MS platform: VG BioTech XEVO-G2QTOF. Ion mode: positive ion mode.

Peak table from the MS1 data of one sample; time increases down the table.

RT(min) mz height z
10.35 135.079 1.6e2 -
10.35 525.217 1.5e2 -
10.35 283.169 1.3e2 -
10.36 121.061 1.8e2 -
10.36 90.506 8.8e2 -
10.36 148.062 2.1e2 -
10.36 113.014 1.4e2 -
10.37 142.122 5.2e2 -
10.37 156.993 2.1e2 -
10.37 255.229 1.9e2 -
10.37 140.998 2.8e2 -
10.37 492.376 1.8e2 -
10.37 625.256 1.5e2 -
10.37 149.928 1.5e2 -
10.38 509.381 4.0e2 1
10.38 547.344 2.8e2 -
10.38 622.248 2.6e2 -
10.38 554.459 1.8e2 -
10.38 473.373 1.4e2 -
10.39 491.370 5.7e2 -
10.40 591.260 2.5e2 -
10.40 622.234 2.4e2 -
10.40 622.257 1.8e2 -
10.42 91.506 2.1e2 -
10.42 131.534 2.0e2 -
10.42 284.905 1.4e2 -
10.43 141.980 2.5e2 -
10.43 637.276 2.0e2 -
10.43 190.960 1.9e2 -
10.43 188.956 1.8e2 -
10.43 608.296 1.7e2 -
10.43 475.384 1.7e2 -
10.43 639.277 1.7e2 1
10.43 138.054 2.2e2 -
10.44 491.377 3.5e2 -
10.44 284.918 2.2e2 -
10.44 538.444 1.9e2 -
10.44 457.367 1.6e2 -
10.44 532.348 1.5e2 -
10.44 223.989 3.3e2 -
10.44 148.059 1.7e2 -
10.44 99.512 1.6e2 -
10.45 255.202 1.3e2 -
10.45 195.993 1.3e2 -
10.45 532.324 2.2e2 -
10.45 624.285 1.9e2 -
10.45 301.220 1.9e2 -
10.45 623.289 2.3e2 -
10.45 223.983 2.3e2 -
10.45 284.912 1.9e2 -
10.46 173.129 2.9e2 -
10.46 91.503 2.5e2 -
10.46 156.991 2.0e2 -
10.46 140.992 1.8e2 -
10.46 116.066 1.8e2 -
10.46 85.075 1.6e2 -
10.46 102.127 1.5e2 -
10.46 449.325 1.3e2 -
10.47 619.266 1.3e2 -
10.47 130.048 1.5e2 -
10.47 283.263 5.9e2 -
10.47 163.041 2.4e2 -
10.47 279.234 1.5e2 -
10.47 335.261 1.4e2 -
10.48 138.057 1.6e2 -
10.48 188.957 2.1e2 -
10.49 111.519 4.0e2 -
10.49 171.146 1.7e2 -
10.49 173.132 4.2e2 -
10.49 284.907 2.7e2 -
10.49 313.276 2.5e2 -
10.49 106.086 1.5e2 -
10.50 116.070 2.0e2 -
10.50 624.272 1.6e2 -
10.50 219.174 1.3e2 -
10.51 283.263 5.7e2 -
10.51 639.242 3.2e2 1
10.51 149.929 1.6e2 -
10.51 469.251 1.4e2 -
10.51 110.018 2.2e2 -
10.51 113.017 3.9e2 -
10.51 639.232 1.7e2 -
10.52 140.996 2.1e2 -
10.52 255.211 1.7e2 -
10.52 190.957 1.6e2 -
10.53 182.960 2.5e2 -
10.53 149.932 2.0e2 -
10.53 237.183 1.8e2 -
10.53 297.241 1.5e2 -
10.53 491.381 2.4e2 -
10.53 255.207 2.1e2 -
10.53 91.504 2.6e2 -
10.53 313.271 2.3e2 -
10.53 130.047 1.3e2 -
10.54 156.989 2.1e2 -
10.54 580.300 1.7e2 -
10.54 509.380 1.7e2 -
10.54 142.990 1.4e2 -
10.56 177.162 2.6e2 -
10.57 515.377 3.2e2 -
